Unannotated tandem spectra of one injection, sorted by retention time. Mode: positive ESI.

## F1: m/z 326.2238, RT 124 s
strong (>30%): 213.1247
medium (5-30%): 70.0685 86.0967 116.0734 183.1548 190.0344 211.1510 214.1275
weak (<5%): 174.0428 215.1352 229.1565

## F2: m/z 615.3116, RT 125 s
strong (>30%): 229.1577 247.1125 248.1165
medium (5-30%): 70.0651 84.0490 100.0173 116.0790 129.1089 183.1651 208.1065 209.0925 210.0965 212.1061 213.0933 216.1446 222.1265 227.1015 240.1402 241.0919 249.1142 251.1048 268.1301 284.2076 297.1445 317.1818 326.1728 339.2047 340.1978 351.1697 368.1589 369.1776 370.1762 387.1715 409.1984 471.7786 553.2117

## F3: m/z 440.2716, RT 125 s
strong (>30%): 212.1069
medium (5-30%): 70.0704 86.1007 129.1234 150.0508 159.0996 164.0905 167.0877 169.1336 171.0801 183.0874 183.1530 184.1110 185.1230 187.0936 195.0757 196.0648 211.0856 211.1465 213.0979 229.1494 230.1174 235.1360 264.1373 277.1599 280.1633 289.1503 296.1723 303.9561 307.1707 309.1415 325.1950 327.1714 423.2136
weak (<5%): 146.0800 255.1102

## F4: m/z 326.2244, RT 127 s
strong (>30%): 213.1262
medium (5-30%): 70.0703 86.0981 98.0649 116.0708 172.0441 180.1067 183.1514 185.1662 214.1277 215.1390 229.1603

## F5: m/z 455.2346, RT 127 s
strong (>30%): 215.1418
medium (5-30%): 84.0422 167.0843 169.1359 195.0822 211.1450 213.0929 216.1420 255.1035
weak (<5%): 129.0678 241.0890

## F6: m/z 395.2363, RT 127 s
strong (>30%): 110.0747 155.0951 249.1007 266.1295
medium (5-30%): 84.0431 98.0637 124.0321 138.0637 162.0960 165.0633 166.0885 181.0979 199.1111 217.1231 235.1233 236.1441 240.1269 245.1159 246.1297 248.1089 248.1939 250.1302 267.1392 273.1524 273.9958 276.1715 302.1658 321.1955 322.1786 339.1963 342.1807 345.1702 346.1538 361.1965 363.1948 392.2165

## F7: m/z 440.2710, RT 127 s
strong (>30%): 167.0808 212.1052 229.1528
medium (5-30%): 70.0703 86.0985 116.0743 125.0707 139.0859 169.1373 171.0766 183.1534 184.1107 185.1108 189.0864 196.0617 197.1328 213.0976 214.1250 228.1319 230.1265 235.1871 240.1432 249.1387 264.1369 282.1585 286.1662 300.1632 306.0707 308.1483 309.1383 310.1476 327.1691 343.1955 351.1643 358.1865 423.2481

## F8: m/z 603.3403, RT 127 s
strong (>30%): 244.1309
medium (5-30%): 136.0761 147.0803 169.1398 197.1274 227.1074 229.1276 233.1343 245.1366 360.1898 504.2509
weak (<5%): 225.1286 346.1268

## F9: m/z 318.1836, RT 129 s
strong (>30%): 84.0816 227.1203 300.1721
medium (5-30%): 70.0632 86.0944 102.0912 116.9867 120.0855 121.0333 123.0966 125.0768 129.1011 130.0793 135.0931 153.0960 181.1002 182.0704 184.1663 215.1235 217.1336 228.1179 244.1646 245.1365 254.1414 255.1188 262.0512 267.0793 273.1129 282.1581 286.1223 301.1726
weak (<5%): 156.0824 166.0880 195.1283 209.1135 218.1348

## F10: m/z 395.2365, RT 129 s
strong (>30%): 110.0746 155.0934 217.1205 249.0971 266.1273
medium (5-30%): 70.0648 84.0487 86.0986 116.0716 120.0816 122.0592 156.0952 179.1132 181.0939 199.1312 206.1181 211.1481 222.1339 228.0735 229.1626 235.1246 248.1146 250.1009 267.1337 284.1169 285.2066 286.1223 296.1676 300.1423 314.1711 322.1778 327.1621 328.1470 340.2085 345.1733 363.1866

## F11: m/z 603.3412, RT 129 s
strong (>30%): 244.1312
medium (5-30%): 147.0776 169.1346 197.1314 227.1063 245.1343 360.1916 407.1894
weak (<5%): 130.0515

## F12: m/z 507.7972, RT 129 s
strong (>30%): 110.0732 217.1202 266.1265 314.1736 363.1788 473.2173
medium (5-30%): 70.0648 155.0952 174.0926 181.0965 183.1570 191.0820 195.1165 199.1105 207.1082 208.1089 209.0970 235.1198 238.1156 249.0997 250.1048 263.1427 295.1470 302.1654 312.1886 327.1591 328.1629 342.1916 345.1661 346.1549 364.1773 448.2751 474.2139 475.2108 476.2728 491.2354

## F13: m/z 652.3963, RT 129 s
strong (>30%): 217.1196 314.1730
medium (5-30%): 208.1104 218.1252 226.1205 276.1724 315.1792 321.1915 322.1825 339.2021 634.3590
weak (<5%): 211.1451 296.1625 391.2295 427.2583

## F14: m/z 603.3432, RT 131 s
strong (>30%): 244.1324
medium (5-30%): 147.0794 169.1364 197.1286 227.1043 233.1307 245.1328 261.1252 360.1944 407.1935
weak (<5%): 136.0762 504.2468

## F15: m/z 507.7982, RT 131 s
strong (>30%): 217.1195 266.1263 314.1760
medium (5-30%): 110.0720 155.0937 180.1160 181.1003 191.0862 199.1083 208.1110 209.0957 213.1305 235.1190 237.1144 246.1232 249.1024 286.1394 300.1521 301.1612 302.1586 328.1791 329.1803 345.1685 346.1529 363.1804 446.2158 473.2243 474.2102 475.2185 476.2542 491.2319
weak (<5%): 183.1443 195.1195 272.1471 327.1619 351.1874

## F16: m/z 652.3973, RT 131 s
strong (>30%): 314.1731
medium (5-30%): 181.0994 183.1529 208.1101 209.0938 217.1208 226.1216 276.1717 315.1742 321.1964 322.1826 339.2037 634.3553
weak (<5%): 199.1087 427.2551 436.2556

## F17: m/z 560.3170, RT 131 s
strong (>30%): 217.1200 231.0994
medium (5-30%): 185.0939 203.1066 218.1252 330.2040

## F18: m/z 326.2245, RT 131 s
strong (>30%): 70.0659 183.1552 213.1258 215.1405 229.1599
medium (5-30%): 71.0714 72.0813 86.0649 101.0778 102.0542 116.0743 126.0560 139.1232 146.0278 180.1149 181.1062 184.1551 185.0931 190.0379 198.1203 200.1012 207.0947 208.1114 209.0945 210.0957 216.1344 226.1238 230.1622 235.1058 239.1496 276.1712 277.1801 304.1818 316.1996 321.2029 322.1816

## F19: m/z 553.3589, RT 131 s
strong (>30%): 244.1330
medium (5-30%): 147.0767 183.1457 211.1479 212.1090 245.1308 327.1713
weak (<5%): 167.0810 227.1101

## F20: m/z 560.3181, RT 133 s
strong (>30%): 217.1200 231.0990
medium (5-30%): 203.1048 218.1237 232.0994
weak (<5%): 169.0999 185.0917 245.1152 330.2015

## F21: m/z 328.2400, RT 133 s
strong (>30%): 70.0657 215.1413 229.1562
medium (5-30%): 181.0945 183.1490 208.1092 211.1410 213.1213 216.1495 226.1142 230.1542 322.1786
weak (<5%): 72.0797 86.0970 174.0422 207.1291 212.1738 214.1298 227.1121 244.1233 323.1741 324.1832

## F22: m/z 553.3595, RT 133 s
strong (>30%): 244.1310
medium (5-30%): 183.1510 211.1456 212.1117 227.1057 245.1314
weak (<5%): 147.0765 169.1343 201.1230 407.2632

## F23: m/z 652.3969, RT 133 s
strong (>30%): 217.1209 314.1727
medium (5-30%): 70.0702 86.1004 183.1471 208.1138 209.0953 211.1451 213.1277 226.1198 315.1738 316.1769 321.1860 322.1758 339.2023 340.2071 391.2296 427.2572 634.3509
weak (<5%): 129.0650 150.1284 244.1368 276.1765 294.1814 341.2021 351.1831

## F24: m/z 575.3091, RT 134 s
strong (>30%): 217.1385 245.1331 331.1552 428.2136
medium (5-30%): 70.0689 98.0633 106.0525 115.0918 120.0824 126.0632 153.0712 177.0910 198.1250 212.1490 213.1091 216.1075 218.1358 226.1309 227.1178 229.1596 234.1085 239.1397 244.1333 266.1602 284.1636 289.0842 294.1180 310.1313 313.1468 316.1538 343.1751 363.1851 392.1832 429.2309 488.2546 500.2281

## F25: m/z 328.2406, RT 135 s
strong (>30%): 215.1420 229.1579
medium (5-30%): 70.0669 72.0852 86.0962 87.0968 126.0606 169.1374 181.1029 183.1513 193.1038 213.1221 216.1463 217.1478 230.1627 245.1148
weak (<5%): 110.0407 133.0563 137.0785 199.1107 204.1427 207.1024 226.0569 254.1635 259.1568 280.1168 323.7589

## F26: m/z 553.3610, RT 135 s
strong (>30%): 244.1322
medium (5-30%): 147.0789 183.1499 211.1471 227.1064 245.1369 310.2148

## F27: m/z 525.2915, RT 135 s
strong (>30%): 244.1327
medium (5-30%): 86.1004 147.0790 199.1071 213.1149 226.1239 227.1063 245.1328 314.1774 392.1906 394.1728 523.1936
weak (<5%): 130.0590 167.1139 181.0572 211.1504 224.1061 230.1260 235.1026 246.1377 256.1387 299.9790 318.6640 328.2356 357.2190 433.1590

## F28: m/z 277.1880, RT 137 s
strong (>30%): 70.0661 169.1381 183.1515 211.1468 244.1322
medium (5-30%): 72.0853 84.0473 86.0973 92.0795 93.0791 97.0750 98.0606 115.0884 125.0706 130.0519 137.0764 138.1328 144.0530 147.0772 148.0817 151.1230 152.1064 153.1346 162.0959 167.1580 181.1345 184.1494 196.1169 197.1286 198.1318 199.1559 212.1450 227.1081 241.1616 264.2133 265.2152

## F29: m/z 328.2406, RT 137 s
strong (>30%): 215.1418
medium (5-30%): 86.0982 146.0309 166.9273 172.0500 183.1529 192.0451 216.1432 229.1576
weak (<5%): 70.0625 226.0954

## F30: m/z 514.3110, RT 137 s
strong (>30%): 155.0842 197.1284 256.1314 284.1252 415.2174
medium (5-30%): 70.0666 127.0911 143.0678 159.0779 169.1382 187.0755 198.1282 211.1413 226.1251 229.1581 243.1341 244.1378 254.1462 261.1469 285.1277 286.1121 300.1584 301.1764 302.1308 318.1661 355.2012 369.2071 383.1990 384.2040 397.2077 416.2226
weak (<5%): 83.0410 201.1126 227.0740 266.1126 398.2199

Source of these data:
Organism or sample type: Pseudomonas aeruginosa
Mass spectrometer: microTOF LC
This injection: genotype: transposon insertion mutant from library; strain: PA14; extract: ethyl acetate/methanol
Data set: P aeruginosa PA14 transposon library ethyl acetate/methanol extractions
